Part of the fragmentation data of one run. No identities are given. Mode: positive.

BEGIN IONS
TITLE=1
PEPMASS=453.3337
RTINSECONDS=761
111.1179 64
153.9915 65
154.0675 73
166.8363 49
187.0367 894
205.0450 85
206.0488 64
264.2529 53
264.2827 76
405.1638 51
412.7086 80
434.7546 64
451.2106 156
453.3340 999
END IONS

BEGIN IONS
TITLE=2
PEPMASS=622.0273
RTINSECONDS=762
124.0887 50
175.1491 51
225.9316 61
227.9246 45
333.9451 44
371.9801 44
393.9709 52
455.9843 64
539.9992 76
601.5342 46
618.5926 70
619.4900 73
620.4906 89
622.0296 999
END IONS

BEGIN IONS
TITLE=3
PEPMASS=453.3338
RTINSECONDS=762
95.0825 21
101.0688 23
177.0012 18
184.0720 42
187.0361 500
188.0387 108
201.0560 18
205.0523 20
234.1260 17
268.0024 16
379.1412 19
451.1259 33
451.3018 24
453.3357 999
END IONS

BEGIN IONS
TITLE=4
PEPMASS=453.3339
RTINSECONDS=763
187.0357 677
188.0404 68
205.0440 38
451.2889 30
453.3349 999
END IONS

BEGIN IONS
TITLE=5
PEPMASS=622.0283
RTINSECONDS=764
227.9279 71
228.9085 102
246.9153 62
247.9362 70
274.9311 95
287.9406 84
393.9742 96
415.9736 124
475.9968 62
477.9825 83
540.0004 124
619.4929 83
620.4835 67
622.0277 999
END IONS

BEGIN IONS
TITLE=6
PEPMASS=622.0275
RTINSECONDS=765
125.9905 31
147.1196 30
186.9610 35
189.0000 29
229.9224 42
245.9323 37
265.9383 31
267.9369 30
269.9386 46
393.9499 30
540.0056 61
558.0145 38
559.0224 37
622.0302 999
END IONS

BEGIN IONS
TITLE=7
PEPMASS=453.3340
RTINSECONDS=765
187.0364 574
188.0394 33
205.0450 49
453.3353 999
END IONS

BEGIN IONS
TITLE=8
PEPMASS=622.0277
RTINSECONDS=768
201.9933 49
212.9144 69
228.9079 54
243.9392 56
274.9235 56
287.9442 53
339.2529 49
340.1621 57
393.9753 46
411.9885 46
477.9904 104
540.0050 140
619.5171 67
622.0273 999
END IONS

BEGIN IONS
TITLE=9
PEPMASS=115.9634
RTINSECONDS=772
98.9611 43
115.9643 999
END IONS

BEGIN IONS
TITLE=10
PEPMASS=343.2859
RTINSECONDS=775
95.0849 153
97.8726 200
137.0971 96
184.0740 999
185.0706 150
198.0879 141
229.1191 105
233.2225 117
261.8934 117
264.2678 667
327.2692 93
330.6503 93
341.1829 123
341.2720 135
END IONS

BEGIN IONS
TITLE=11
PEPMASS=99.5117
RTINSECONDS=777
78.9964 109
80.9382 111
88.0033 502
97.0089 999
END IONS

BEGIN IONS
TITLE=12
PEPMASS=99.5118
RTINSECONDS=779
79.9960 129
88.0039 802
88.1109 109
89.0016 258
97.0102 999
98.0060 296
END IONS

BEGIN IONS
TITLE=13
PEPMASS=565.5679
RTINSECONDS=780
281.2958 148
282.2789 999
283.2848 156
299.3074 125
309.3256 87
310.3113 898
311.3111 128
327.3384 84
328.3355 46
562.4893 61
565.5689 601
END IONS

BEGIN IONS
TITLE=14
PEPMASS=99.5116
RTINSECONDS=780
78.9984 179
88.0019 610
89.0004 645
97.0100 999
END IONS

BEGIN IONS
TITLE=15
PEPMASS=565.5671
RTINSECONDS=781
281.2963 99
282.2784 851
283.2837 137
299.3067 130
309.3301 110
310.3115 793
311.3118 93
327.3358 116
328.3475 28
565.5687 999
END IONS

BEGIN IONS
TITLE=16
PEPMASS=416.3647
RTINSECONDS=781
80.9479 50
81.0681 59
119.0869 41
122.0749 70
135.0790 78
149.0977 42
150.0673 292
151.0746 999
152.0829 128
164.0836 46
191.1084 390
219.1415 42
414.1985 40
416.3651 835
END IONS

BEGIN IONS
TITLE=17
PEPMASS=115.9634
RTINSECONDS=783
91.9597 42
97.0613 78
102.9447 82
115.9628 999
END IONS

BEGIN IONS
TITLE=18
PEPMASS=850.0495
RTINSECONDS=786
125.0002 67
146.9804 35
184.0731 999
185.0736 34
667.5278 46
675.9766 43
808.0036 480
809.0082 45
834.6041 130
835.6028 66
836.6277 45
850.0490 72
END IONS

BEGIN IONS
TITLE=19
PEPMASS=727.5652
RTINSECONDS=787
86.0951 47
125.0001 58
146.9816 32
184.0734 999
185.0773 43
337.2749 69
359.2158 45
542.4966 75
725.5549 90
727.5628 179
END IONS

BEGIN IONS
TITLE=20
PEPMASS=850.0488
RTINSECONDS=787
86.0952 366
104.1055 107
146.9839 140
184.0741 999
227.9273 107
232.9208 114
305.9802 272
667.5231 189
668.5369 201
669.5577 111
808.0148 875
809.0079 199
834.5981 235
850.0593 220
END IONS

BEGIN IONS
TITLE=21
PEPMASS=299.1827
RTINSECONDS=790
107.9635 118
169.1115 235
183.8792 102
240.1242 80
242.1436 118
245.2207 73
265.2426 70
267.9984 86
279.2299 70
295.9079 95
297.2090 73
297.2460 76
297.3026 191
299.1839 999
END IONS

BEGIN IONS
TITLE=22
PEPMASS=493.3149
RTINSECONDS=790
104.1126 50
122.0343 47
127.0359 72
181.0513 67
184.0697 51
226.8910 52
237.1830 60
251.0945 56
318.7835 105
319.1299 51
366.6922 50
489.8057 115
490.8034 60
493.3148 999
END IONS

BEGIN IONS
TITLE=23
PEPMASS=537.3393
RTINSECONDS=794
148.1215 52
163.0185 61
187.1553 57
215.7857 50
282.2798 156
283.2740 62
354.8101 51
369.3499 74
408.7894 79
444.8070 62
463.2062 59
471.7977 72
489.7980 107
537.3422 999
END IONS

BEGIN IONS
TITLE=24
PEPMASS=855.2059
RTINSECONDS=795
146.9827 164
184.0720 663
225.0437 118
268.9958 139
285.0097 114
287.0089 103
301.0569 108
305.9807 200
355.0728 229
356.0679 112
357.0708 178
372.1070 103
852.5349 144
855.2073 999
END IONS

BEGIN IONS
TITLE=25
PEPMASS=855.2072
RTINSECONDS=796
146.9827 157
149.0423 111
184.0737 490
225.0478 153
283.0485 99
299.0647 147
355.0717 190
356.0715 207
359.0256 103
371.1006 139
372.0983 142
373.0956 101
852.5104 116
855.2061 999
END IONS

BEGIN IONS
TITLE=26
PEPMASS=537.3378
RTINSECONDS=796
99.1043 48
117.9582 47
161.1474 62
205.0208 52
227.1314 50
247.7841 44
266.0964 44
281.2976 57
282.2769 215
309.1272 60
380.2314 45
465.2379 91
489.8087 94
537.3421 999
END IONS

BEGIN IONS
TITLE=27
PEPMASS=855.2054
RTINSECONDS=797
184.0730 226
225.0414 111
266.9974 106
281.0497 84
285.0115 80
299.0631 126
355.0670 102
356.0687 126
357.0693 93
371.1017 200
372.1047 108
373.0964 75
446.1159 74
855.2087 999
END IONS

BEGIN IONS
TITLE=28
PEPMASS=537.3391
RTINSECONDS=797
180.0028 69
189.9923 46
209.0842 56
281.2963 81
282.2822 167
283.2841 107
290.7929 51
318.7940 47
363.7947 56
471.8074 64
476.3051 47
489.8071 190
535.3227 66
537.3416 999
END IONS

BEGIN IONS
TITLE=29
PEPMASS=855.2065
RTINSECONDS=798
184.0734 999
207.0347 208
281.0476 169
299.0580 150
300.0623 138
355.0643 330
356.0706 164
357.0718 195
361.0300 173
371.0964 275
668.5323 184
673.5180 139
852.6788 221
855.2043 911
END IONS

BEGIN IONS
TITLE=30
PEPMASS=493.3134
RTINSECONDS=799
95.0864 47
109.1036 67
121.0619 44
133.0746 43
166.1678 43
191.0984 58
197.1205 47
237.1057 44
339.3311 43
363.1567 57
421.2166 44
487.8050 49
490.8047 100
493.3137 999
END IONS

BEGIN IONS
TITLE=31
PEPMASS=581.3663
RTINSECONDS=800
90.9747 44
139.1474 56
215.0822 56
247.0540 62
251.9489 52
253.1097 48
287.1443 53
299.1427 113
386.3637 46
469.2584 62
579.3544 78
579.4080 50
579.8358 70
581.3649 999
END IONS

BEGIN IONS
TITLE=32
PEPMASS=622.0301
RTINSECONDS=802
164.9586 62
171.0653 62
186.9595 62
245.9374 112
247.9334 68
248.9165 80
311.9478 98
351.9670 68
371.9671 83
393.9662 76
540.0061 144
619.3782 76
619.4863 114
622.0264 999
END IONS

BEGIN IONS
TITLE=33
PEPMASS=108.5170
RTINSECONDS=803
88.0046 946
99.5122 789
100.5098 999
END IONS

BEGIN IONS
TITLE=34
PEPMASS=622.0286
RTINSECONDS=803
90.9702 44
95.0213 43
120.9925 41
187.0060 42
190.9038 107
199.0010 55
247.9268 64
248.9128 41
265.9489 43
288.9313 72
477.9814 50
540.0059 122
619.4062 53
622.0276 999
END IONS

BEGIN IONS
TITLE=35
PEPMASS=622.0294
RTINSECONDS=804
83.0876 43
133.1046 53
227.0840 45
227.9254 79
229.9201 45
254.9223 93
277.2169 54
291.9411 99
473.4022 46
540.0012 72
558.0201 55
619.4139 44
620.4291 82
622.0310 999
END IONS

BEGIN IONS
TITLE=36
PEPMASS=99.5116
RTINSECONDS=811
83.0828 264
88.0034 834
96.9137 371
97.0093 999
97.9979 272
END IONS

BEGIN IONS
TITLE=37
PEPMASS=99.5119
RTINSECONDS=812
78.9969 321
79.9982 210
88.0023 259
92.9476 259
96.9919 147
97.0099 999
98.0060 280
END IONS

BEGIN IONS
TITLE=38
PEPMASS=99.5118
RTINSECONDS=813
88.0026 907
88.9994 299
97.0075 999
98.0056 482
END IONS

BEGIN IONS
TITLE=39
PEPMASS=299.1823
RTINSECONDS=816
119.0829 76
120.9622 78
130.8697 81
190.9071 39
201.1526 92
233.9025 32
243.1341 74
258.9514 53
282.2864 83
295.9048 46
297.1259 104
297.1687 62
299.1812 999
END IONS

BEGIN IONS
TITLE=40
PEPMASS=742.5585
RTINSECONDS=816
86.0959 47
95.0847 112
107.0841 46
120.9638 58
123.1152 50
124.9998 63
184.0736 999
185.0790 51
375.2070 49
480.3411 44
599.4785 41
601.5258 370
602.5172 142
605.4914 66
END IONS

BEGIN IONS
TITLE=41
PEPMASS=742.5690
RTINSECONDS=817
86.0955 60
120.9641 63
121.1020 54
149.1297 44
184.0729 999
185.0761 47
280.2712 46
375.2112 56
601.5194 330
602.5197 110
603.4990 39
703.4623 38
740.5287 51
742.5790 321
END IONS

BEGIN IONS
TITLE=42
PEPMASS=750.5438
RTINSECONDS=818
91.0525 95
184.0733 999
361.2744 881
362.2778 175
363.2830 86
364.2621 124
387.2903 96
390.2762 581
484.2874 86
609.5253 478
610.5280 152
747.5167 343
748.5125 125
750.5450 611
END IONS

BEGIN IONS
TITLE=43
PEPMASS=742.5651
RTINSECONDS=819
81.0695 41
120.9636 84
184.0721 999
185.0748 31
279.2688 33
306.2765 33
375.2111 31
435.3157 31
463.2239 36
601.5182 234
602.5295 107
603.5294 35
703.4596 38
740.5703 43
END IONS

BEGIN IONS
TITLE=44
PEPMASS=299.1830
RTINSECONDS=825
139.9861 45
149.1342 47
171.9758 71
174.1135 58
199.9334 56
215.0919 40
232.8816 32
252.8750 43
253.1785 275
261.0642 40
284.2362 43
297.2411 67
299.1843 999
END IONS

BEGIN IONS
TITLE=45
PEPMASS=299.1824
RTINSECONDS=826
80.9488 53
95.0858 43
140.9747 58
162.9046 53
169.8632 39
173.9931 58
195.1721 41
211.0977 46
239.0392 73
253.1734 56
255.1270 65
256.9637 49
297.1647 97
299.1821 999
END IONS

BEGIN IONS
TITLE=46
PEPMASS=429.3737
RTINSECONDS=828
82.9429 270
86.0976 166
160.1203 170
164.1049 224
165.0918 489
176.0801 265
204.1866 195
210.0717 249
218.1349 207
219.1380 195
233.1533 336
426.8107 182
427.3209 319
429.3733 999
END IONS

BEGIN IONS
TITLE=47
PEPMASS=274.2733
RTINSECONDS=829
82.9448 74
88.0745 56
102.0883 46
111.0776 80
124.0845 82
159.0409 48
159.1161 54
186.0979 53
214.1293 68
215.9988 59
235.9374 43
256.2592 101
269.8781 46
274.2749 999
END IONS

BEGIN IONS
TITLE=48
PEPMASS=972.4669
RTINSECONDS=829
146.9803 347
184.0739 82
439.2114 60
599.4973 103
621.4861 415
622.4886 136
745.4813 130
746.4899 130
803.5626 98
804.5486 999
805.5589 158
806.5568 124
807.5640 97
856.5793 68
END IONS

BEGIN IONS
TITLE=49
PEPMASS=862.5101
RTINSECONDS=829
86.0939 208
124.9974 208
146.9811 999
164.9909 263
184.0740 238
621.5051 376
622.4932 186
745.4761 195
746.4982 199
804.5436 220
804.5629 195
805.5591 422
858.6298 183
862.5009 486
END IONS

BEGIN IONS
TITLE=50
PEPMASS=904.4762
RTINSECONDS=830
95.0848 83
102.0900 87
104.1080 203
184.0700 80
246.9087 70
283.9987 85
305.9827 999
306.9853 216
439.0270 85
600.5078 88
645.2161 80
651.5205 87
790.5540 105
904.4744 789
END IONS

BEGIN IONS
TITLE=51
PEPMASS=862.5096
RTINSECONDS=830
146.9827 999
166.0647 150
184.0669 227
275.2909 165
599.5120 192
621.4774 511
622.4918 582
745.4814 187
746.4774 217
804.5333 244
804.5718 165
805.5548 395
858.6038 180
862.5079 799
END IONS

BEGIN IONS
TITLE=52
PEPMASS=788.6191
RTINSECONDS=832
86.0963 56
124.9994 57
146.9795 46
184.0727 999
185.0764 98
186.0781 63
784.5775 178
785.5797 138
786.5937 65
788.6188 52
END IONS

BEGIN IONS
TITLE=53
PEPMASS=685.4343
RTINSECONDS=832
75.0417 120
81.0699 124
95.0736 153
200.8560 120
223.0634 149
289.2525 200
299.1804 131
369.3437 272
573.3157 120
617.5202 138
617.5648 124
643.5794 138
659.5475 127
685.4357 999
END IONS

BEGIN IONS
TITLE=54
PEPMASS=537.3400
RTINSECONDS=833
80.9468 166
142.8978 123
282.2810 387
299.3073 184
318.7978 136
319.1888 128
326.8115 139
336.8036 174
363.1690 128
471.7911 158
489.8066 240
490.8058 136
535.2186 155
537.3404 999
END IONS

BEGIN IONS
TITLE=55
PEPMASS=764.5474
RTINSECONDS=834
101.0710 248
184.0740 999
185.0769 61
385.2717 49
625.5188 47
705.4769 34
725.5608 69
760.5728 142
761.5855 152
762.5748 77
764.5517 283
END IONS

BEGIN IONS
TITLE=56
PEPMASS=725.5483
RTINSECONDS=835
86.0957 63
184.0738 999
185.0753 55
357.2039 34
361.2711 190
362.2793 55
364.2637 75
542.4926 115
583.5059 41
685.4364 38
725.5547 257
END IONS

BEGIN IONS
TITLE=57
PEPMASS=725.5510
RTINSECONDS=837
124.9993 104
146.9784 55
184.0727 999
327.0807 32
357.2062 52
361.2748 176
364.2615 100
484.2905 40
542.4867 103
583.5101 48
584.5115 71
666.4897 34
685.4424 50
725.5505 266
END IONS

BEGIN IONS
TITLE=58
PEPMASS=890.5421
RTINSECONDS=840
146.9794 568
184.0729 679
305.9824 448
341.3017 282
649.5062 406
650.5134 260
725.5530 538
773.5032 371
805.5545 286
832.5973 555
833.5903 457
887.5075 235
888.6685 393
890.5406 999
END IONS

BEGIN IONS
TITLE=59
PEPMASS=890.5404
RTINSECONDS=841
146.9807 300
259.1335 164
283.9966 155
305.9771 228
355.0816 177
415.0270 145
627.5383 231
644.5742 142
649.5295 332
773.4979 332
779.4813 145
832.5877 281
833.5562 168
890.5282 999
END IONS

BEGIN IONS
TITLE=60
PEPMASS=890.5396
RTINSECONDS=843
86.0982 212
146.9839 999
184.0687 271
225.0421 205
305.9807 209
355.0426 245
364.0011 190
649.5131 787
650.5211 326
666.4780 318
773.5258 223
774.5247 194
832.5797 578
890.5478 834
END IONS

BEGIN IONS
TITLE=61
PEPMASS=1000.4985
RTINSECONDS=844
146.9809 689
600.5958 137
621.4874 198
622.4937 135
649.5198 508
650.5271 238
773.5247 130
774.5072 140
804.5563 261
805.5482 149
832.5866 999
833.5806 324
834.5956 356
835.5943 135
END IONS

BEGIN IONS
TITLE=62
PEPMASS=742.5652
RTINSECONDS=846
124.9974 88
133.1020 40
149.1327 74
184.0733 999
185.0731 92
367.2007 37
373.2022 96
417.0464 57
601.5180 77
602.5260 96
603.5287 43
740.5159 57
740.5684 39
742.5696 263
END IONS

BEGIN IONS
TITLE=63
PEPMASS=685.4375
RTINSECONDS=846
80.9143 135
119.9547 90
184.0641 101
225.0491 107
244.2039 90
277.2923 138
285.0859 98
360.0341 98
375.2838 93
539.4205 90
547.8942 112
584.4130 118
683.3961 118
685.4306 999
END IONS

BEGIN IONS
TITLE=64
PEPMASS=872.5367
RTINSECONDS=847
135.0031 209
146.9811 999
149.0434 193
184.0721 501
502.3277 389
599.5051 249
621.4849 233
707.5044 169
745.4843 329
752.5680 241
804.5522 686
816.5769 485
868.3885 189
872.5377 225
END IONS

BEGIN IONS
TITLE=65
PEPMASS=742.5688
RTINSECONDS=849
85.1020 49
97.0993 77
139.0722 53
146.9782 79
184.0743 999
185.0704 79
265.1787 47
373.1984 74
572.9528 57
601.5101 157
602.5219 52
740.5612 50
740.7054 48
742.5750 180
END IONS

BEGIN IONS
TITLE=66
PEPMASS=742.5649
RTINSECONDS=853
115.9648 65
174.9956 49
184.0716 999
185.0763 54
277.0891 59
311.3156 55
317.2054 57
349.2085 49
373.1964 81
559.5149 68
599.5021 83
601.5201 150
603.5222 59
742.5662 285
END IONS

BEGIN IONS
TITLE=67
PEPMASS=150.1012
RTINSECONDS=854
80.9252 299
105.0678 172
109.9529 83
116.9714 700
124.0840 242
133.9335 280
134.0680 267
150.1044 999
END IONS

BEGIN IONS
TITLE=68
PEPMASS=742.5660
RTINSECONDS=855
95.0859 57
120.9707 66
124.9979 125
184.0731 999
184.8847 100
295.8954 69
373.1936 69
406.8511 64
559.5206 79
601.5179 212
602.5161 85
603.5331 107
740.5705 105
742.5706 155
END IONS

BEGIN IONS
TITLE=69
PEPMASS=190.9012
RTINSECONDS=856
87.9765 418
106.0640 906
108.9013 581
122.9635 651
124.0844 395
134.0572 999
135.0314 674
147.0938 604
147.9504 836
148.0538 627
148.9439 465
150.0164 743
152.0954 302
END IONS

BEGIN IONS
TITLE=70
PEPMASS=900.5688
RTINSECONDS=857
146.9816 489
184.0781 261
275.9670 170
305.9773 533
363.1413 144
559.5134 141
596.8771 144
649.5139 223
650.5198 208
832.5786 999
833.5699 413
836.6677 135
897.6219 144
900.5607 501
END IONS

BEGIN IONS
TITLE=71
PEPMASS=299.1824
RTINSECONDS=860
90.9774 53
98.9750 53
119.0525 35
171.0680 49
175.0294 58
241.2006 53
242.1067 63
253.1805 97
254.1870 49
265.0573 65
267.0350 58
285.0937 46
297.1804 77
299.1830 999
END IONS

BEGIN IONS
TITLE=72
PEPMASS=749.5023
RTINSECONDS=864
83.0601 240
86.0951 84
87.0541 999
184.0749 199
327.0774 87
361.2715 189
439.2060 84
551.3202 85
568.5057 109
663.4518 99
685.4290 210
686.4393 434
687.4409 97
749.4924 81
END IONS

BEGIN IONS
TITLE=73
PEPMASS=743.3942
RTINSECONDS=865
80.9462 39
83.0576 90
87.0539 50
184.0731 320
495.2671 30
685.4352 999
686.4381 341
687.4474 128
743.3936 100
END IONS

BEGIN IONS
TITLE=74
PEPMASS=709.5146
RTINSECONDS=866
184.0718 158
327.0753 333
383.1406 298
384.1474 145
439.2054 488
495.2622 693
496.2669 192
551.3231 761
552.3414 160
607.3870 388
663.4565 999
664.4595 405
665.4604 134
709.5041 309
END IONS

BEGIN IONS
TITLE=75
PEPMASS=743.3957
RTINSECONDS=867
83.0595 176
87.0545 42
124.9984 66
164.0097 32
184.0727 460
495.2621 30
601.5133 83
685.4349 999
686.4402 475
687.4336 139
741.5403 39
743.3956 126
END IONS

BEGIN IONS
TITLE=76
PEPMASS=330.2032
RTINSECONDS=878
124.0851 393
165.1138 582
166.1018 143
172.0870 111
207.1230 999
208.1237 157
228.8749 86
230.1426 135
240.8722 83
248.1494 85
271.0511 81
286.8847 177
308.9070 80
330.1991 255
END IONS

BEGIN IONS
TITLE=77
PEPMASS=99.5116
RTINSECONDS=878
78.9985 182
88.0035 732
89.0015 130
93.0011 32
97.0089 999
98.0066 223
END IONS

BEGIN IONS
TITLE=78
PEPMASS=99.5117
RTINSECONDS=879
78.9980 146
79.9960 41
83.9959 32
88.0036 600
89.0015 153
97.0090 999
98.0057 199
END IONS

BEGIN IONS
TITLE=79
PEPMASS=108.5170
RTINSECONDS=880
78.9992 194
79.9844 76
87.0020 76
88.0035 479
89.0081 183
89.9086 70
93.0005 67
93.9555 137
97.0086 685
98.0130 999
98.1098 59
106.0143 165
END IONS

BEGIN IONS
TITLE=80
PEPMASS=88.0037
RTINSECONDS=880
77.9972 296
78.9996 271
83.9961 234
88.0036 999
END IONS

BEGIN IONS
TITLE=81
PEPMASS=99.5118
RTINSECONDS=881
78.9986 129
83.9972 41
87.0042 56
88.0036 599
89.0009 135
96.0098 52
97.0090 999
98.0061 166
END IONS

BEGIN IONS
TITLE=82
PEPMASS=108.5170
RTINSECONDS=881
77.9963 94
80.9410 81
82.0146 49
86.0038 49
87.0035 866
88.0022 124
89.0060 101
89.9043 62
94.0120 120
96.0081 466
97.0089 368
98.0125 999
105.0221 32
106.0132 252
END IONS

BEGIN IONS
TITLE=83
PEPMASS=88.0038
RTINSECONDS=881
77.9982 893
82.9974 999
88.0017 477
END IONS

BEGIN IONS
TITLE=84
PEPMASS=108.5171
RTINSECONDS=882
75.9449 94
77.9985 382
87.0035 999
88.0248 108
89.0083 108
96.0080 527
97.0098 159
98.0134 607
99.0122 105
99.9478 88
104.0350 84
105.0372 87
106.0148 250
107.0140 96
END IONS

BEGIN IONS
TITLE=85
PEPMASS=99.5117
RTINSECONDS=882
78.0002 62
78.9993 140
79.9957 80
82.9942 32
83.9951 78
87.0032 175
88.0031 749
89.0013 150
96.0094 113
97.0088 999
98.0063 169
END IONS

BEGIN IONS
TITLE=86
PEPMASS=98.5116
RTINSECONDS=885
77.9977 134
78.9980 71
79.9430 36
82.0497 75
82.9904 80
86.0059 151
87.0040 999
88.0032 75
89.0338 45
90.9474 65
96.0087 561
96.0318 220
96.0877 45
97.0104 128
END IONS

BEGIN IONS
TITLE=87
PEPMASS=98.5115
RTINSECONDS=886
76.0835 77
77.9993 290
78.9961 88
82.9968 86
85.0259 60
86.0053 75
86.0709 77
87.0036 999
88.0043 436
89.0006 82
90.9889 90
96.0090 999
96.0323 213
97.0058 180
END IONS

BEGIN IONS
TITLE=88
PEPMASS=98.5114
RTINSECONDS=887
77.9990 207
83.9953 34
85.0184 32
87.0034 999
87.0257 46
88.0038 43
88.0218 74
90.9461 36
95.0077 45
96.0083 492
96.0331 62
97.0098 114
END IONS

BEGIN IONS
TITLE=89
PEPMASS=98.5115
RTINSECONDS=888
77.9984 140
82.9972 70
83.9962 41
85.0233 80
86.0041 72
87.0029 999
88.0046 87
88.0271 37
90.9495 58
92.9387 39
96.0089 709
96.0332 80
97.0083 219
END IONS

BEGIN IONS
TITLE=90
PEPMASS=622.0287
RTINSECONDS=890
243.9373 32
245.9381 44
285.9472 31
287.9503 31
289.9381 28
290.9275 35
309.9498 26
331.9501 44
332.9296 25
393.9724 39
477.9778 53
478.9732 25
540.0056 108
622.0290 999
END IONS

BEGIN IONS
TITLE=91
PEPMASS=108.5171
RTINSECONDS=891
77.9972 296
82.0029 77
82.9971 71
86.0059 164
87.0032 999
88.0233 65
90.9047 87
90.9464 88
96.0083 793
97.0305 137
98.0049 45
98.0245 77
105.0138 171
106.0344 62
END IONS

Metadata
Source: Homo sapiens
MS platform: maXis 4G
Study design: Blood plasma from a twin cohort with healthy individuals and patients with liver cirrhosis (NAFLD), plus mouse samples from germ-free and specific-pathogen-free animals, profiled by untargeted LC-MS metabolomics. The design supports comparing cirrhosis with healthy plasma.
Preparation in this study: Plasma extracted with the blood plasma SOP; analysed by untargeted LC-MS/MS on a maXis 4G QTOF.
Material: blood plasma
Clinical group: liver cirrhosis
Study: Nobel twin study blood plasma
Tags: blood, serum, twins, NAFLD, Cirrhosis
